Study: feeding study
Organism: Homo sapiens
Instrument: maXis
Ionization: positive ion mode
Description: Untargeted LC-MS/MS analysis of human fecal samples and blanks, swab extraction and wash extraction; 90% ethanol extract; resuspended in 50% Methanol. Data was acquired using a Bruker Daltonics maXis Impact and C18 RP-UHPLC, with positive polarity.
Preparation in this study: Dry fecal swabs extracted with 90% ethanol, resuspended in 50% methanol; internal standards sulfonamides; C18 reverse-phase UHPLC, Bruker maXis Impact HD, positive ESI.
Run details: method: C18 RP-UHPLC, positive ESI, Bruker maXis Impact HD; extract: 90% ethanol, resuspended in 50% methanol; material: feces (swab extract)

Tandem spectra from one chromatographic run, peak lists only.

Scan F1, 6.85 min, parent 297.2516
183.1434; 100 | 169.1277; 56 | 95.0876; 51 | 169.1640; 36 | 93.0726; 36 | 81.0717; 34 | 123.0823; 33 | 109.1048; 33 | 121.1049; 32 | 107.0886; 23 | 237.1180; 21 | 67.0567; 16 | 295.1228; 16 | 119.0899; 15 | 137.1000; 15 | 184.1465; 14 | 135.1205; 14 | 131.0870; 13 | 295.1591; 13 | 111.0471; 12 | 179.0731; 11 | 139.1166; 11 | 251.2449; 11 | 139.0153; 11 | 123.1187; 10 | 147.1223; 10 | 186.2293; 9 | 123.0471; 9 | 175.1176; 9 | 97.1076; 9 | 157.1041; 9 | 137.1398; 8 | 97.0676; 8 | 85.0670; 8 | 109.0708; 8 | 149.1362; 8

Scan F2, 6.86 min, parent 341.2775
341.2779; 100 | 123.0836; 10 | 209.0858; 10 | 105.0363; 6 | 95.0885; 6 | 183.0659; 6 | 191.0737; 5 | 119.0865; 5 | 163.0793; 4 | 109.1042; 4 | 139.0786; 4 | 181.0899; 4 | 99.0474; 4 | 123.0450; 4 | 255.1282; 4 | 115.0765; 3 | 249.1151; 3 | 81.0719; 3 | 149.0980; 3 | 125.0617; 3 | 153.0580; 3 | 111.0847; 3 | 165.0950; 3 | 121.0656; 3 | 147.0869; 3 | 137.1005; 3 | 147.1216; 3 | 165.0536; 2 | 111.0472; 2 | 91.0572; 2 | 193.0883; 2 | 161.1005; 2 | 135.0828; 2 | 139.1153; 2 | 171.0392; 2 | 97.0665; 2

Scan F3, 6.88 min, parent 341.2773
341.2769; 100 | 209.0843; 14 | 105.0361; 9 | 123.0829; 9 | 109.1047; 6 | 139.0802; 6 | 183.0681; 6 | 163.0771; 6 | 97.0684; 6 | 193.0903; 5 | 121.1058; 4 | 339.1925; 4 | 111.0822; 4 | 163.1186; 4 | 119.0898; 4 | 161.1059; 4 | 95.0912; 4 | 121.0677; 4 | 169.0895; 4 | 151.1548; 4 | 109.0678; 3 | 179.1123; 3 | 123.0431; 3 | 137.1034; 3 | 135.1200; 3 | 105.0745; 3 | 125.1022; 3 | 137.0621; 3 | 175.1174; 3 | 115.0749; 3 | 205.0923; 3 | 113.0630; 2 | 178.0957; 2 | 237.1146; 2 | 251.1053; 2 | 125.0621; 2

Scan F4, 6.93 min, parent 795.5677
795.5688; 100 | 123.0453; 4 | 197.0846; 4 | 237.1175; 3 | 123.0849; 3 | 209.0848; 3 | 793.5523; 2 | 255.1257; 2 | 195.1053; 2 | 415.2119; 2 | 793.4399; 2 | 309.1753; 2 | 101.0624; 2 | 193.0916; 2 | 211.1015; 2 | 137.0619; 2 | 311.1563; 1 | 235.1398; 1 | 99.0451; 1 | 181.0876; 1 | 267.1338; 1 | 137.1019; 1 | 395.1765; 1 | 323.1578; 1 | 221.1221; 1 | 381.1961; 1 | 459.2296; 1 | 403.2065; 1 | 367.1840; 1 | 707.5153; 1 | 165.0954; 1 | 293.1566; 1 | 431.2004; 1 | 97.0658; 1 | 109.1039; 1 | 139.0815; 1

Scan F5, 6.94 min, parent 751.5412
751.5405; 100 | 749.5232; 3 | 123.0442; 3 | 137.0612; 2 | 153.0563; 2 | 181.0883; 2 | 223.0976; 1 | 197.0852; 1 | 309.1411; 1 | 271.1255; 1 | 293.1432; 1 | 209.0845; 1 | 237.1176; 1 | 255.1282; 1 | 179.1099; 1 | 365.2032; 1 | 169.0924; 1 | 123.0841; 1 | 253.1482; 1 | 367.1780; 1 | 225.1173; 1 | 329.1667; 1 | 207.1066; 1 | 437.2275; 1 | 195.1051; 1 | 309.1716; 1 | 251.1303; 1 | 397.2015; 1 | 151.0784; 1 | 97.0684; 1 | 139.0775; 1 | 393.2051; 1 | 253.1142; 1 | 381.1958; 1 | 165.0969; 1 | 281.1425; 1

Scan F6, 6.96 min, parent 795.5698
795.5700; 100 | 123.0465; 2 | 123.0844; 1 | 181.0892; 1 | 137.0604; 1 | 209.0849; 1 | 223.0988; 1 | 793.4653; 1 | 195.1020; 1 | 323.1558; 1 | 197.0836; 1 | 193.0882; 1 | 237.1158; 1 | 253.1137; 1 | 139.0798; 1 | 295.1571; 1 | 793.5557; 1 | 255.1262; 1 | 179.0727; 1 | 221.1246; 1 | 357.2459; 1 | 419.2032; 1 | 425.2188; 1 | 293.1809; 1 | 387.2157; 1 | 403.2064; 1

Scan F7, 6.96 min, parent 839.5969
839.5980; 100 | 123.0442; 1 | 209.0839; 1 | 295.1599; 1 | 197.0846; 1 | 477.2423; 1 | 255.1269; 1 | 123.0844; 1 | 307.1601; 1 | 267.1284; 1 | 235.1344; 1 | 837.4442; 1 | 195.1033; 1 | 837.4918; 1 | 164.0872; 1 | 177.1003; 1 | 367.1837; 1 | 181.0869; 1 | 539.2984; 1 | 329.1647; 1 | 351.1929; 1 | 277.1468; 1 | 237.1165; 1 | 311.1570; 1 | 137.0984; 1 | 253.1121; 1 | 441.2214; 1 | 421.2345; 1 | 425.2224; 1

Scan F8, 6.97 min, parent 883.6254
883.6258; 100 | 123.0839; 2 | 181.0883; 1 | 209.0854; 1 | 283.1248; 1 | 195.1050; 1 | 133.0903; 1 | 137.0616; 1 | 471.2325; 1 | 881.4771; 1 | 123.0473; 1 | 881.5956; 1 | 357.2415; 1 | 403.2160; 1 | 463.2413; 1 | 251.1312; 1 | 269.1488; 1 | 197.0863; 1 | 489.2437; 1 | 121.0661; 1 | 183.0690; 1 | 237.1148; 1 | 123.1232; 1 | 177.1189; 1 | 880.5054; 1 | 157.0923; 1 | 113.0636; 1 | 341.1656; 1 | 117.0973; 1 | 179.1124; 1 | 295.1654; 1 | 385.1924; 1 | 221.1213; 1 | 353.2002; 1 | 223.0999; 1 | 467.2354; 1

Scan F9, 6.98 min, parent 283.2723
121.1048; 100 | 135.1208; 95 | 95.0880; 88 | 107.0888; 83 | 93.0724; 83 | 83.0878; 73 | 97.1040; 65 | 97.0675; 60 | 149.1366; 56 | 81.0719; 54 | 109.1042; 48 | 69.0718; 45 | 163.1532; 35 | 111.0835; 34 | 79.0560; 33 | 139.1165; 29 | 153.1320; 23 | 125.1001; 20 | 177.1690; 19 | 111.1203; 17 | 123.1204; 17 | 91.0570; 17 | 191.1850; 15 | 247.2505; 15 | 85.1032; 13 | 67.0569; 13 | 83.0518; 11 | 167.1487; 11 | 105.0724; 9 | 136.1244; 9 | 108.0918; 9 | 71.0876; 8 | 181.1636; 8 | 205.2020; 8 | 122.1070; 7 | 150.1394; 7

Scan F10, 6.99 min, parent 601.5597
265.2613; 100 | 283.2722; 94 | 247.2501; 70 | 149.1368; 22 | 153.1322; 21 | 135.1205; 20 | 284.2756; 19 | 266.2649; 19 | 163.1528; 19 | 167.1481; 17 | 139.1157; 17 | 177.1692; 16 | 248.2531; 15 | 199.1756; 14 | 181.1638; 14 | 125.1000; 13 | 195.1807; 13 | 157.1265; 12 | 171.1433; 12 | 121.1046; 11 | 191.1854; 11 | 209.1965; 10 | 185.1591; 9 | 213.1915; 9 | 97.1037; 8 | 111.1195; 8 | 109.1046; 8 | 95.0888; 8 | 129.0948; 7 | 381.1093; 7 | 137.1368; 6 | 123.1199; 6 | 227.2091; 6 | 111.0835; 6 | 143.1112; 5 | 115.0783; 5

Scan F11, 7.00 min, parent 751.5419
751.5423; 100 | 123.0459; 1 | 237.1187; 1

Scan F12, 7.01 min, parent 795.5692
795.5696; 100 | 195.1060; 1 | 137.0620; 1 | 197.0826; 1 | 237.1168; 1

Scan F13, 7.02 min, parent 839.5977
839.5980; 100 | 237.1166; 1 | 123.0454; 1 | 197.0846; 1 | 181.0909; 1 | 267.1283; 1 | 441.2237; 1 | 403.2068; 1 | 137.0625; 1 | 439.2037; 1

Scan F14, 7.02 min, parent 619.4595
619.4592; 100 | 540.0232; 3 | 617.4430; 1 | 478.0038; 1 | 558.0350; 1 | 456.0015; 1 | 393.9837; 1 | 413.9928; 1

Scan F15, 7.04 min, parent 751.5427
751.5423; 100

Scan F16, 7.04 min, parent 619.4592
619.4596; 100 | 540.0232; 3 | 478.0055; 1 | 558.0357; 1

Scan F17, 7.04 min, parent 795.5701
795.5698; 100 | 123.0461; 1

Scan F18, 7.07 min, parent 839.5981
839.5970; 100 | 181.0897; 2 | 837.5778; 1 | 193.0897; 1 | 123.0451; 1 | 237.1151; 1 | 137.0606; 1 | 837.4681; 1 | 223.1043; 1 | 197.0831; 1 | 137.0996; 1 | 267.1275; 1 | 836.6590; 1 | 255.1281; 1 | 235.1356; 1 | 251.1317; 1 | 253.1253; 1 | 178.1179; 1 | 283.1227; 1 | 349.2135; 1 | 133.0902; 1 | 437.2255; 1 | 95.0901; 1 | 123.0846; 1

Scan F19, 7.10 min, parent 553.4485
133.0899; 100 | 89.0619; 62 | 177.1175; 25 | 85.1044; 19 | 123.0447; 19 | 181.0878; 19 | 237.1179; 17 | 195.1029; 17 | 197.0854; 17 | 309.1406; 17 | 251.1317; 17 | 137.0623; 16 | 179.0761; 16 | 193.0914; 16 | 307.1639; 14 | 209.0844; 14 | 255.1255; 13 | 123.0849; 13 | 97.0673; 12 | 293.1456; 12 | 235.1359; 12 | 355.2972; 11 | 123.1203; 11 | 137.0990; 11 | 95.0884; 10 | 131.0753; 10 | 165.0598; 9 | 99.0470; 9 | 115.0786; 9 | 279.1650; 9 | 139.0777; 9 | 71.0878; 8 | 195.1260; 8 | 371.2352; 8 | 211.1037; 8 | 121.1018; 8

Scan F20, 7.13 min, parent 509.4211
89.0620; 100 | 133.0897; 88 | 177.1172; 38 | 123.0832; 37 | 134.0924; 24 | 85.1030; 22 | 123.0450; 20 | 209.0844; 19 | 163.0785; 19 | 265.1135; 18 | 237.1153; 17 | 267.1335; 17 | 83.0876; 15 | 71.0867; 14 | 507.2982; 12 | 507.3481; 12 | 223.1027; 12 | 251.1322; 11 | 193.0904; 11 | 121.1034; 11 | 327.2159; 10 | 99.0460; 10 | 283.1224; 10 | 109.1010; 10 | 137.0996; 9 | 119.0895; 9 | 221.1226; 9 | 221.1463; 9 | 97.0695; 9 | 353.2062; 9 | 129.0959; 9 | 95.0510; 9 | 391.2603; 8 | 153.0576; 8 | 95.0897; 8 | 109.0677; 8

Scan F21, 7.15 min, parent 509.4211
133.0894; 100 | 89.0624; 66 | 177.1171; 45 | 123.0834; 31 | 85.1051; 21 | 267.1280; 20 | 507.3345; 20 | 181.0877; 18 | 123.0449; 17 | 137.0620; 16 | 209.0844; 16 | 137.0994; 15 | 165.0986; 14 | 107.0876; 14 | 163.0777; 14 | 309.1374; 13 | 327.2142; 12 | 193.0870; 12 | 109.0659; 11 | 265.1117; 11 | 249.1131; 11 | 135.1214; 11 | 207.0709; 11 | 177.0947; 10 | 193.1285; 10 | 235.1413; 10 | 237.1217; 10 | 295.1256; 10 | 223.0981; 10 | 113.1356; 10 | 97.0682; 10 | 323.1596; 10 | 271.1264; 9 | 115.0776; 9 | 279.1285; 9 | 177.1693; 9

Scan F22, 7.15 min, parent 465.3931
165.0960; 100 | 166.0991; 12 | 89.0619; 12 | 133.0891; 11 | 85.1031; 5 | 205.1288; 5

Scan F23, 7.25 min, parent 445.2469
443.3481; 100 | 445.2464; 22 | 389.1819; 9 | 315.1070; 7 | 179.0735; 7 | 259.0418; 6 | 165.0959; 5

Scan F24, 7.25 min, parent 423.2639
180.9949; 100 | 162.9838; 41 | 152.9991; 35 | 134.9879; 21 | 199.0065; 9 | 365.2037; 8 | 237.0593; 6

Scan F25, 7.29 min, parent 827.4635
425.2280; 100 | 426.2313; 25 | 365.2050; 13 | 427.2378; 5

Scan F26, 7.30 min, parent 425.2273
425.2275; 100 | 180.9939; 64 | 365.2052; 44 | 162.9834; 31 | 152.9986; 30 | 123.0851; 16 | 134.9874; 16 | 281.1446; 15 | 165.0966; 13 | 109.1040; 11 | 123.0445; 10 | 366.2067; 8 | 309.1424; 8 | 237.1165; 7 | 181.0886; 6 | 207.0683; 6 | 267.1305; 6 | 235.1396; 6 | 179.0733; 5 | 193.0904; 5 | 123.1211; 5 | 179.1098; 5 | 295.1567; 5 | 177.0950; 5 | 221.1210; 5 | 137.1016; 5 | 199.0052; 5 | 205.1299; 4 | 423.2455; 4 | 327.1517; 4 | 137.0596; 4 | 209.0867; 4 | 97.0658; 4 | 282.1485; 4 | 151.1167; 4 | 223.1006; 4

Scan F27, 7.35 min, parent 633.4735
633.4724; 100 | 123.0454; 5 | 329.1680; 5 | 209.0854; 4 | 223.1019; 4 | 197.0838; 4 | 97.0672; 4 | 313.1669; 2 | 139.0794; 2 | 255.1263; 2 | 109.0669; 2 | 327.1556; 2 | 631.4548; 2 | 181.0875; 2 | 631.3381; 2 | 123.0840; 2 | 323.1570; 2 | 137.0612; 2 | 387.2054; 2 | 179.0735; 2 | 357.1622; 2 | 179.1101; 2 | 297.1326; 2 | 345.1631; 2 | 121.0653; 2 | 121.1039; 2 | 165.0579; 2 | 279.1241; 2 | 253.1487; 2 | 193.0896; 2 | 291.1288; 2 | 351.1885; 2 | 269.1428; 2 | 145.0560; 2 | 337.1740; 2 | 151.0756; 2

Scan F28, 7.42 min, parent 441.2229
123.0453; 100 | 181.0904; 76 | 237.1160; 72 | 209.0854; 63 | 267.1272; 56 | 123.0837; 42 | 121.1045; 41 | 439.2453; 38 | 253.1131; 38 | 99.0452; 37 | 193.0889; 37 | 255.1313; 36 | 165.0949; 34 | 137.0611; 32 | 251.0975; 32 | 295.1607; 31 | 163.0776; 30 | 109.1042; 30 | 177.0920; 30 | 293.1433; 29 | 195.1082; 29 | 124.0511; 29 | 139.0808; 29 | 121.0656; 28 | 251.1361; 26 | 179.1111; 25 | 165.0558; 25 | 125.0988; 24 | 253.1488; 23 | 179.0684; 21 | 109.0668; 21 | 207.1052; 21 | 111.0828; 20 | 137.1007; 19 | 107.0887; 19 | 125.0633; 17

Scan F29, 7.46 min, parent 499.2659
123.0446; 100 | 181.0893; 89 | 497.2869; 87 | 123.0827; 82 | 237.1155; 77 | 195.1030; 63 | 209.0854; 54 | 235.1349; 54 | 295.1620; 51 | 197.0825; 47 | 255.1286; 46 | 139.0782; 43 | 251.1313; 35 | 179.0718; 35 | 113.0623; 33 | 193.0871; 33 | 329.1655; 33 | 153.0566; 33 | 109.1052; 32 | 499.2613; 31 | 137.1012; 31 | 223.1006; 31 | 109.0673; 30 | 137.0618; 30 | 253.1113; 30 | 95.0883; 30 | 267.1285; 29 | 293.1806; 28 | 179.1094; 28 | 135.1210; 28 | 325.1679; 27 | 269.1454; 26 | 271.1247; 26 | 169.0912; 25 | 183.0690; 24 | 125.1007; 23

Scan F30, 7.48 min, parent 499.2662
123.0449; 100 | 237.1160; 60 | 195.1054; 51 | 197.0833; 51 | 209.0843; 44 | 181.0887; 43 | 97.0673; 42 | 123.0820; 41 | 235.1385; 41 | 137.0616; 35 | 121.0652; 34 | 295.1620; 32 | 497.2902; 31 | 179.1095; 29 | 137.1001; 23 | 151.0766; 23 | 177.0941; 22 | 253.1106; 21 | 497.2506; 21 | 309.1788; 20 | 255.1294; 20 | 239.0982; 20 | 297.1397; 20 | 193.0876; 19 | 153.0958; 19 | 251.1336; 19 | 165.0567; 19 | 179.0736; 19 | 283.1239; 18 | 113.0633; 17 | 267.1276; 17 | 499.2635; 16 | 107.0888; 16 | 251.0986; 16 | 183.0690; 15 | 135.0819; 15

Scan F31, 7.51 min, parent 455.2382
123.0457; 100 | 123.0832; 75 | 209.0850; 70 | 267.1281; 68 | 237.1186; 59 | 255.1280; 55 | 197.0855; 47 | 109.1042; 45 | 193.0876; 43 | 455.2405; 40 | 181.0897; 39 | 121.1057; 38 | 121.0665; 37 | 107.0888; 31 | 165.0552; 31 | 137.0607; 29 | 123.1193; 28 | 101.0601; 25 | 235.1394; 25 | 251.0961; 25 | 211.0992; 25 | 177.0933; 24 | 111.0831; 24 | 295.1586; 24 | 163.1139; 24 | 113.0632; 23 | 97.0680; 23 | 179.1471; 23 | 251.1309; 23 | 179.0727; 22 | 271.1201; 22 | 295.1242; 21 | 99.0459; 21 | 137.1003; 20 | 165.0978; 20 | 281.1451; 19

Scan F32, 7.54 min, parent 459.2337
457.3628; 100 | 123.0454; 21 | 299.0700; 15 | 123.0835; 13 | 225.0500; 10 | 197.0840; 10 | 255.1261; 10 | 181.0886; 9 | 269.1431; 8 | 137.0614; 8 | 137.0996; 8 | 121.1038; 7 | 165.0557; 7 | 165.0941; 6 | 223.0700; 6 | 193.0921; 5 | 97.0684; 5 | 111.0845; 5 | 295.1606; 5 | 151.1170; 5 | 209.0858; 5 | 109.1040; 5 | 457.2490; 5 | 329.1684; 5 | 237.1176; 5 | 183.0681; 4 | 123.1199; 4 | 267.1263; 4

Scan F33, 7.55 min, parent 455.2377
209.0834; 100 | 123.0440; 99 | 123.0831; 79 | 109.1050; 62 | 109.0673; 58 | 267.1291; 52 | 223.1008; 46 | 181.0894; 44 | 283.1176; 41 | 295.1608; 41 | 195.1062; 40 | 137.0604; 38 | 251.1313; 38 | 197.0879; 35 | 163.1154; 34 | 193.0886; 33 | 123.1213; 32 | 237.1159; 31 | 139.0782; 31 | 121.0660; 30 | 453.2613; 30 | 311.1561; 30 | 121.1036; 29 | 153.0542; 29 | 111.1205; 29 | 138.0690; 28 | 211.1014; 27 | 255.1268; 25 | 119.0868; 25 | 179.1102; 24 | 111.0815; 24 | 137.1013; 23 | 235.1367; 23 | 265.1116; 22 | 93.0720; 22 | 229.1653; 22

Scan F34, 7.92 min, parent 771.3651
771.3613; 100 | 537.3162; 53 | 123.0446; 50 | 459.2849; 46 | 477.2928; 46 | 579.3273; 41 | 237.1152; 36 | 151.0053; 34 | 137.0605; 33 | 519.3089; 28 | 437.3002; 26 | 257.0341; 25 | 255.1260; 22 | 195.1033; 22 | 580.3314; 22 | 347.3052; 21 | 385.1929; 20 | 478.2956; 19 | 209.0828; 18 | 169.0150; 17 | 181.0879; 17 | 197.0832; 17 | 411.2129; 16 | 538.3198; 16 | 123.0841; 16 | 397.1949; 15 | 267.1294; 15 | 369.1998; 15 | 283.1234; 15 | 437.2346; 14 | 109.0674; 14 | 223.0967; 14 | 341.1690; 14 | 348.3084; 14 | 769.4191; 13 | 460.2900; 12

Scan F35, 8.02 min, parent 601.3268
601.3257; 100 | 315.1045; 39 | 181.0888; 29 | 123.0442; 29 | 179.0717; 27 | 197.0842; 25 | 223.0993; 25 | 195.1049; 24 | 209.0836; 23 | 255.1255; 21 | 329.1667; 20 | 123.0832; 20 | 295.1649; 20 | 251.1332; 19 | 137.0600; 19 | 341.1699; 19 | 259.0393; 18 | 499.2558; 17 | 527.2531; 17 | 267.1274; 16 | 97.0669; 15 | 211.1012; 13 | 183.0660; 13 | 311.1561; 13 | 545.2570; 12 | 325.1707; 12 | 237.1168; 12 | 193.0906; 12 | 599.3173; 11 | 353.1629; 11 | 471.1890; 11 | 313.1680; 10 | 253.1492; 10 | 339.1476; 10 | 253.1095; 10 | 169.0891; 10

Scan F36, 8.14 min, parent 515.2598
123.0438; 100 | 181.0871; 49 | 237.1145; 42 | 195.1042; 39 | 295.1592; 35 | 267.1275; 34 | 123.0826; 34 | 197.0827; 29 | 209.0833; 29 | 513.2756; 26 | 255.1236; 24 | 269.1466; 23 | 193.0887; 22 | 256.2708; 22 | 113.0626; 22 | 165.0929; 19 | 137.0992; 19 | 512.5168; 18 | 223.0988; 18 | 137.0608; 17 | 253.1138; 17 | 121.1055; 16 | 283.2719; 16 | 221.1214; 15 | 97.0671; 15 | 271.1241; 15 | 111.0823; 15 | 123.1190; 14 | 207.1069; 14 | 93.0724; 13 | 177.0938; 13 | 253.1466; 12 | 281.1467; 12 | 311.1534; 12 | 266.1164; 12 | 279.1335; 11

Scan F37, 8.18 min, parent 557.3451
341.3129; 100 | 437.3005; 99 | 123.0444; 75 | 181.0851; 55 | 171.0336; 55 | 137.0600; 49 | 237.1165; 47 | 409.3061; 44 | 109.1034; 44 | 209.0835; 42 | 95.0873; 37 | 123.0826; 35 | 267.2745; 32 | 97.0679; 29 | 197.0832; 29 | 123.1209; 28 | 195.1037; 27 | 383.3252; 27 | 295.1560; 26 | 267.1288; 25 | 255.1273; 24 | 253.1489; 22 | 183.0638; 22 | 297.1414; 22 | 295.1225; 22 | 113.0619; 22 | 311.1559; 21 | 223.0988; 21 | 97.1041; 20 | 438.3046; 19 | 309.1792; 19 | 555.3298; 18 | 165.0561; 17 | 109.0313; 17 | 169.0907; 17 | 193.0885; 17

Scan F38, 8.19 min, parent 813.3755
813.3727; 100 | 579.3292; 90 | 477.2942; 65 | 151.0040; 64 | 459.2848; 59 | 580.3338; 37 | 519.3049; 35 | 257.0330; 26 | 437.3003; 26 | 460.2855; 22 | 383.3249; 18 | 478.2965; 14 | 123.0449; 14 | 237.1164; 14 | 209.0846; 13 | 520.3085; 13 | 347.3002; 12 | 341.3132; 12 | 137.0597; 11 | 438.3042; 11 | 455.2353; 10 | 267.1237; 9 | 181.0887; 9 | 311.1535; 9 | 255.1259; 8 | 193.0897; 8 | 425.2231; 8 | 415.2023; 8 | 97.0661; 7 | 809.5466; 7 | 581.3348; 7 | 341.1684; 7 | 811.4380; 7 | 223.0980; 7 | 369.1957; 6 | 369.1594; 6

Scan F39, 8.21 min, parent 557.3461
341.3151; 100 | 437.2995; 95 | 171.0328; 50 | 383.3262; 37 | 409.3065; 34 | 123.0443; 34 | 237.1154; 29 | 181.0876; 24 | 267.2779; 24 | 123.1187; 24 | 95.0874; 24 | 438.3059; 23 | 313.1694; 23 | 85.1024; 22 | 109.0300; 21 | 197.0832; 20 | 195.1051; 19 | 213.0446; 19 | 295.1594; 18 | 255.1262; 18 | 555.3272; 18 | 209.0836; 18 | 311.1566; 18 | 179.0703; 17 | 342.3191; 17 | 137.0598; 17 | 123.0825; 16 | 137.0988; 15 | 179.1079; 15 | 193.0887; 15 | 223.0997; 15 | 267.1263; 14 | 189.0458; 14 | 97.1034; 13 | 295.1231; 13 | 251.1307; 12

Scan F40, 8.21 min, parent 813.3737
151.0038; 100 | 813.3719; 99 | 579.3297; 90 | 477.2946; 78 | 459.2843; 60 | 519.3039; 47 | 437.3026; 32 | 580.3323; 31 | 257.0326; 27 | 341.3147; 22 | 520.3074; 21 | 460.2844; 20 | 478.2974; 19 | 123.0450; 18 | 383.3273; 18 | 255.1255; 15 | 209.0834; 14 | 237.1171; 12 | 197.0837; 12 | 195.1040; 12 | 211.0984; 12 | 137.0602; 11 | 581.3389; 11 | 385.1966; 11 | 123.0841; 10 | 181.0885; 10 | 347.2993; 10 | 809.5475; 10 | 251.1313; 10 | 311.1551; 9 | 399.2085; 9 | 223.0993; 8 | 471.2280; 8 | 397.1924; 8 | 367.1835; 8 | 179.1084; 8
